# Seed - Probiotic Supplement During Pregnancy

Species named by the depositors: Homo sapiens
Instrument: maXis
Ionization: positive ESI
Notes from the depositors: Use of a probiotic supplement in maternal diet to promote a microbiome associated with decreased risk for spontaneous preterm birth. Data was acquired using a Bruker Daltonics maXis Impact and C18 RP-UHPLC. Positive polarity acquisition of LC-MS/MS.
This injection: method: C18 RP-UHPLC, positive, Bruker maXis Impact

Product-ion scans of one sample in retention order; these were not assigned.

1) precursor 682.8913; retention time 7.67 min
	116.070 → 19
	132.049 → 115
	271.151 → 22
	608.859 → 22
	617.369 → 123
	617.876 → 49
	618.386 → 29
	630.378 → 192
	630.880 → 122
	631.383 → 60
	652.893 → 24
	680.897 → 24
	681.332 → 19
	682.889 → 1000

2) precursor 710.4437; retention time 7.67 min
	683.370 → 53
	710.444 → 1000

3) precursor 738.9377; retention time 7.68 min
	156.103 → 120
	738.944 → 1000

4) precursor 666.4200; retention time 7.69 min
	311.295 → 69
	666.416 → 1000

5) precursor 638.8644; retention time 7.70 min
	132.048 → 114
	573.345 → 147
	586.348 → 180
	586.852 → 136
	587.350 → 105
	587.853 → 40
	638.865 → 1000

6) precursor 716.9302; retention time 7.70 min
	132.050 → 49
	156.101 → 44
	643.061 → 48
	683.398 → 40
	716.930 → 1000

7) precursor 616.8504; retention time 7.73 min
	132.048 → 151
	289.949 → 59
	331.955 → 54
	373.968 → 51
	393.975 → 177
	413.980 → 65
	415.970 → 106
	455.982 → 94
	475.992 → 83
	477.988 → 115
	540.006 → 652
	551.318 → 93
	552.329 → 50
	558.019 → 217
	564.342 → 285
	564.843 → 156
	565.341 → 59
	616.849 → 1000

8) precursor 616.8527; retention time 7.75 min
	125.996 → 70
	132.049 → 97
	291.936 → 100
	331.953 → 129
	349.965 → 70
	351.959 → 63
	393.973 → 196
	413.977 → 178
	415.968 → 180
	455.990 → 218
	457.986 → 82
	475.996 → 207
	477.988 → 427
	540.005 → 1000
	558.015 → 338
	564.343 → 139
	565.337 → 75
	616.852 → 660

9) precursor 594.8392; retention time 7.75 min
	132.048 → 110
	529.313 → 72
	529.824 → 121
	542.321 → 277
	542.826 → 79
	543.338 → 49
	594.839 → 1000

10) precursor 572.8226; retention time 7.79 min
	132.048 → 64
	507.304 → 140
	509.277 → 118
	520.305 → 118
	520.813 → 90
	525.242 → 88
	531.262 → 690
	532.266 → 263
	543.250 → 81
	561.273 → 88
	562.281 → 95
	570.324 → 103
	571.247 → 110
	572.822 → 1000

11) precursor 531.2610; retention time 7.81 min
	319.115 → 70
	375.174 → 163
	376.174 → 75
	463.285 → 52
	528.793 → 156
	529.303 → 96
	531.261 → 1000

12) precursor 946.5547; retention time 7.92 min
	842.547 → 33
	946.551 → 1000

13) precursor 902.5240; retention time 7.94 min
	771.478 → 19
	797.502 → 27
	902.526 → 1000

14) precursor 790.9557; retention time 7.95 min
	172.083 → 58
	705.415 → 64
	705.915 → 46
	718.435 → 46
	718.933 → 90
	719.449 → 42
	790.955 → 1000

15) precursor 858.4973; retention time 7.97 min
	644.021 → 13
	753.477 → 33
	754.510 → 12
	858.502 → 1000

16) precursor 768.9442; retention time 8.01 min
	132.051 → 106
	172.079 → 214
	199.092 → 102
	519.258 → 194
	665.439 → 129
	683.915 → 93
	696.920 → 129
	768.944 → 1000

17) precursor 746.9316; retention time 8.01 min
	172.081 → 149
	173.077 → 33
	519.259 → 61
	661.396 → 90
	661.905 → 37
	662.400 → 52
	674.401 → 49
	674.902 → 110
	746.932 → 1000

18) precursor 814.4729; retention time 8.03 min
	132.047 → 43
	519.263 → 51
	710.441 → 56
	812.963 → 58
	814.474 → 1000

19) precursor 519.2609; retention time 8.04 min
	252.053 → 48
	308.122 → 52
	363.172 → 107
	519.260 → 1000

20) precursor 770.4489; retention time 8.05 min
	172.077 → 19
	639.407 → 38
	640.407 → 21
	665.427 → 76
	666.434 → 23
	768.940 → 54
	770.448 → 1000

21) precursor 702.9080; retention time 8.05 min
	172.081 → 97
	519.260 → 45
	617.367 → 93
	617.865 → 100
	630.375 → 205
	630.875 → 65
	631.378 → 56
	644.007 → 93
	702.905 → 1000

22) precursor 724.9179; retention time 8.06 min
	172.079 → 170
	519.260 → 93
	596.390 → 79
	621.406 → 245
	639.390 → 230
	652.388 → 152
	652.891 → 131
	653.906 → 81
	724.919 → 1000

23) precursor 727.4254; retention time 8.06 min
	595.373 → 129
	621.392 → 401
	622.395 → 199
	653.384 → 108
	724.919 → 716
	725.421 → 634
	725.924 → 259
	727.424 → 1000

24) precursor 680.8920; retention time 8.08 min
	172.080 → 203
	595.357 → 272
	595.852 → 130
	608.363 → 216
	608.862 → 135
	680.892 → 1000

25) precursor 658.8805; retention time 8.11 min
	172.083 → 39
	573.347 → 109
	573.843 → 87
	574.329 → 39
	586.349 → 193
	586.854 → 171
	587.356 → 65
	658.879 → 1000

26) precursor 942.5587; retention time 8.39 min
	942.556 → 1000

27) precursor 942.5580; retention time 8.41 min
	942.558 → 1000

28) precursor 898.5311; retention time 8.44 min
	898.531 → 1000

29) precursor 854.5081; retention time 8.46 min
	172.077 → 26
	709.458 → 66
	851.602 → 66
	852.608 → 82
	854.505 → 1000

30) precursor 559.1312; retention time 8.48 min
	559.132 → 1000
	559.422 → 83

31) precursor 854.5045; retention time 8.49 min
	709.459 → 55
	851.615 → 134
	852.607 → 88
	854.504 → 1000

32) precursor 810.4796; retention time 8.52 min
	639.407 → 51
	665.425 → 69
	810.481 → 1000

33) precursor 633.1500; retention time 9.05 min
	223.061 → 50
	357.077 → 49
	633.151 → 1000

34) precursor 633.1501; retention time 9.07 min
	223.066 → 17
	225.064 → 12
	285.019 → 11
	287.002 → 10
	302.060 → 11
	356.078 → 12
	357.072 → 26
	361.025 → 13
	373.099 → 10
	633.152 → 1000

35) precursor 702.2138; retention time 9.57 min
	223.063 → 466
	224.062 → 129
	225.047 → 183
	266.997 → 220
	281.050 → 527
	285.008 → 139
	297.081 → 143
	299.060 → 353
	341.019 → 209
	355.073 → 1000
	356.071 → 371
	357.062 → 167
	359.031 → 319
	360.029 → 188
	371.100 → 287
	372.105 → 147
	429.089 → 257
	430.081 → 147

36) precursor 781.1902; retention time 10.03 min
	184.889 → 40
	281.052 → 41
	299.063 → 46
	355.066 → 68
	357.068 → 136
	358.071 → 62
	781.187 → 1000

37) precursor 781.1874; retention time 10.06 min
	73.048 → 18
	167.055 → 14
	223.066 → 25
	281.053 → 22
	283.053 → 16
	285.009 → 25
	287.003 → 15
	299.055 → 27
	301.055 → 17
	342.774 → 25
	355.071 → 56
	356.067 → 52
	357.067 → 57
	358.087 → 16
	361.027 → 24
	373.098 → 24
	431.082 → 15
	781.187 → 1000

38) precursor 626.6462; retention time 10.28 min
	149.044 → 29
	190.902 → 44
	393.965 → 45
	414.976 → 29
	477.988 → 64
	478.987 → 41
	540.005 → 50
	541.014 → 139
	542.010 → 68
	559.025 → 43
	622.031 → 41
	622.973 → 53
	623.032 → 1000
	623.915 → 33
	624.034 → 768
	625.039 → 107

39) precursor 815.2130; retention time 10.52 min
	147.066 → 107
	149.045 → 254
	167.057 → 134
	221.086 → 309
	222.086 → 120
	225.043 → 152
	239.096 → 509
	267.001 → 127
	281.052 → 301
	285.011 → 167
	299.061 → 525
	300.064 → 107
	301.061 → 131
	355.070 → 1000
	356.071 → 383
	357.070 → 257
	359.027 → 176
	415.039 → 191

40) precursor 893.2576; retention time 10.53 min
	149.046 → 78
	221.086 → 99
	223.064 → 130
	281.051 → 165
	285.011 → 100
	299.062 → 264
	341.019 → 103
	355.071 → 1000
	356.070 → 334
	357.070 → 184
	359.029 → 255
	360.032 → 102
	361.029 → 71
	371.102 → 253
	372.102 → 103
	415.038 → 96
	429.089 → 253
	430.089 → 98

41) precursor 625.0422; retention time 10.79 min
	393.972 → 23
	475.994 → 26
	477.990 → 46
	540.007 → 109
	558.018 → 35
	622.029 → 1000
	623.032 → 197

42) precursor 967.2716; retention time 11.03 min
	149.044 → 110
	223.065 → 113
	239.094 → 112
	281.051 → 144
	285.009 → 92
	299.064 → 238
	341.016 → 211
	355.070 → 1000
	356.069 → 319
	357.067 → 187
	359.028 → 348
	360.032 → 86
	371.100 → 309
	372.106 → 105
	373.101 → 93
	429.091 → 448
	430.091 → 203
	445.117 → 148

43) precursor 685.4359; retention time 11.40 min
	683.431 → 40
	685.436 → 1000
